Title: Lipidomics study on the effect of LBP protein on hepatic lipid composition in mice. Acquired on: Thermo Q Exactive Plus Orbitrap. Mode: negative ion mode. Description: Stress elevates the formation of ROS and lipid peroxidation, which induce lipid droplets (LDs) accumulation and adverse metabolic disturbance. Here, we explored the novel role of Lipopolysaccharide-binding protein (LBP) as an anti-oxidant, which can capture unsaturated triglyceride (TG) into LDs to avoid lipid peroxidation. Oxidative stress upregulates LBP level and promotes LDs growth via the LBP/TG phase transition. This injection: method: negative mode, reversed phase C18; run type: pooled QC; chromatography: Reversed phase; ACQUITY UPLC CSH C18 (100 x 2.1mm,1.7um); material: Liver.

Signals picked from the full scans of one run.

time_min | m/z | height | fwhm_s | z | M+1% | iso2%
13.18 | 630.5569 | 7.7e5 | 6 | 1 | 37 | 32
13.18 | 367.9040 | 2.2e5 | 29 | - | - | -
13.18 | 856.6833 | 1.8e5 | 6 | - | - | -
13.18 | 598.8503 | 1.7e5 | 18 | - | - | -
13.18 | 442.8913 | 1.7e5 | 24 | - | - | -
13.18 | 830.5881 | 1.6e5 | 22 | - | - | -
13.18 | 276.7973 | 1.3e5 | 18 | - | - | -
13.18 | 578.8662 | 1.2e5 | 18 | - | - | -
13.18 | 439.8855 | 1.0e5 | 26 | - | - | -
13.18 | 572.8496 | 9.0e4 | 22 | - | - | -
13.18 | 855.5900 | 8.7e4 | 12 | 1 | 86 | -
13.18 | 865.4954 | 8.3e4 | 6 | - | - | -
13.18 | 400.9066 | 8.3e4 | 22 | - | - | -
13.20 | 722.4386 | 2.7e5 | 7 | - | - | -
13.20 | 1180.7879 | 2.1e5 | 7 | 1 | 65 | -
13.20 | 808.6192 | 2.0e5 | 7 | 1 | 50 | -
13.20 | 582.8773 | 2.0e5 | 24 | - | - | -
13.20 | 962.6814 | 1.9e5 | 7 | 1 | 53 | -
13.20 | 786.5983 | 1.7e5 | 8 | 1 | 49 | -
13.20 | 384.8594 | 1.5e5 | 25 | - | - | -
13.20 | 880.6601 | 1.5e5 | 6 | - | - | -
13.20 | 238.9299 | 1.4e5 | 28 | - | - | -
13.20 | 900.6640 | 1.2e5 | 7 | - | - | -
13.20 | 630.5039 | 1.1e5 | 6 | - | - | -
13.20 | 211.8809 | 1.1e5 | 17 | - | - | -
13.20 | 380.7116 | 1.1e5 | 15 | - | - | -
13.20 | 456.8586 | 1.0e5 | 25 | - | - | -
13.20 | 556.8779 | 8.1e4 | 22 | - | - | -
13.20 | 440.8856 | 8.1e4 | 22 | - | - | -
13.23 | 727.6169 | 5.8e5 | 7 | 1 | 47 | -
13.23 | 890.6894 | 5.3e5 | 7 | 1 | 53 | -
13.23 | 778.6140 | 3.7e5 | 7 | 1 | 51 | -
13.23 | 374.9041 | 1.8e5 | 18 | - | - | -
13.23 | 664.6216 | 1.1e5 | 6 | - | - | -
13.23 | 958.6760 | 1.1e5 | 6 | - | - | -
13.23 | 524.8453 | 1.1e5 | 24 | - | - | -
13.25 | 692.6158 | 5.9e5 | 7 | 1 | 44 | 12
13.25 | 520.9067 | 4.9e5 | 24 | - | - | -
13.25 | 830.6682 | 4.6e5 | 7 | - | - | -
13.25 | 774.5228 | 4.0e5 | 7 | 1 | 42 | -
13.25 | 326.9011 | 3.6e5 | 30 | - | - | -
13.25 | 588.8946 | 3.2e5 | 22 | - | - | -
13.25 | 254.9150 | 2.1e5 | 26 | - | - | -
13.25 | 322.9019 | 1.4e5 | 24 | - | - | -
13.25 | 436.8752 | 1.3e5 | 17 | - | - | -
13.25 | 714.5210 | 1.1e5 | 6 | - | - | -
13.25 | 634.8211 | 8.1e4 | 21 | - | - | -
13.27 | 316.9456 | 8.9e5 | 26 | 1 | 8 | -
13.27 | 452.9198 | 6.6e5 | 25 | 1 | 9 | -
13.27 | 746.5878 | 5.2e5 | 7 | 1 | 47 | -
13.27 | 242.9416 | 4.3e5 | 29 | - | - | -
13.27 | 756.5869 | 4.2e5 | 11 | 1 | 44 | -
13.27 | 752.5986 | 4.0e5 | 7 | 1 | 47 | -
13.27 | 462.8754 | 2.9e5 | 24 | - | - | -
13.27 | 306.9170 | 2.2e5 | 26 | - | - | -
13.27 | 691.5763 | 2.1e5 | 6 | - | - | -
13.27 | 632.5944 | 1.7e5 | 6 | - | - | -
13.27 | 777.5165 | 1.7e5 | 6 | - | - | -
13.27 | 536.8809 | 1.2e5 | 17 | - | - | -
13.27 | 504.8621 | 1.1e5 | 24 | - | - | -
13.27 | 390.8898 | 1.1e5 | 17 | - | - | -
13.27 | 666.8369 | 1.0e5 | 18 | - | - | -
13.27 | 604.8683 | 9.2e4 | 21 | - | - | -
13.27 | 443.2986 | 9.1e4 | 24 | - | - | -
13.27 | 640.8377 | 8.5e4 | 19 | - | - | -
13.30 | 248.9587 | 7.9e5 | 26 | - | - | -
13.30 | 384.9329 | 6.9e5 | 25 | 1 | 10 | -
13.30 | 378.9159 | 5.2e5 | 26 | - | - | -
13.30 | 310.9289 | 4.0e5 | 26 | - | - | -
13.30 | 446.9030 | 3.6e5 | 25 | - | - | -
13.30 | 514.8898 | 3.2e5 | 25 | - | - | -
13.30 | 530.8623 | 2.0e5 | 24 | - | - | -
13.30 | 299.9169 | 1.7e5 | 38 | - | - | -
13.30 | 510.8784 | 1.6e5 | 18 | - | - | -
13.30 | 468.8936 | 1.5e5 | 22 | - | - | -
13.30 | 638.6062 | 1.4e5 | 7 | 1 | 43 | -
13.30 | 656.8816 | 1.4e5 | 17 | - | - | -
13.30 | 650.8648 | 1.1e5 | 15 | - | - | -
13.30 | 308.9140 | 9.4e4 | 24 | - | - | -
13.30 | 824.5742 | 9.1e4 | 8 | - | - | -
13.30 | 430.9255 | 8.7e4 | 22 | - | - | -
13.30 | 503.8786 | 8.5e4 | 25 | - | - | -
13.30 | 458.8771 | 8.3e4 | 22 | - | - | -
13.32 | 435.8911 | 1.4e5 | 29 | - | - | -
13.32 | 868.6842 | 1.4e5 | 6 | - | - | -
13.32 | 444.8883 | 9.5e4 | 21 | - | - | -
13.34 | 806.6031 | 3.7e5 | 6 | 1 | 54 | -
13.34 | 888.6653 | 3.5e5 | 14 | 1 | 57 | -
13.34 | 708.6112 | 3.0e5 | 13 | 1 | 66 | -
13.34 | 606.5798 | 2.8e5 | 7 | - | - | -
13.34 | 665.5627 | 2.4e5 | 6 | 1 | 51 | -
13.34 | 751.5011 | 1.7e5 | 7 | 1 | 50 | -
13.34 | 686.5058 | 1.6e5 | 6 | - | - | -
13.34 | 790.5154 | 1.3e5 | 10 | - | - | -
13.34 | 741.4726 | 1.1e5 | 6 | - | - | -
13.34 | 956.6524 | 8.4e4 | 12 | 1 | 79 | -
13.36 | 318.7350 | 4.0e5 | 26 | - | - | -
13.36 | 704.6182 | 2.8e5 | 7 | 1 | 49 | -
13.36 | 691.5975 | 1.8e5 | 6 | - | - | -
13.36 | 786.5233 | 1.6e5 | 7 | - | - | -
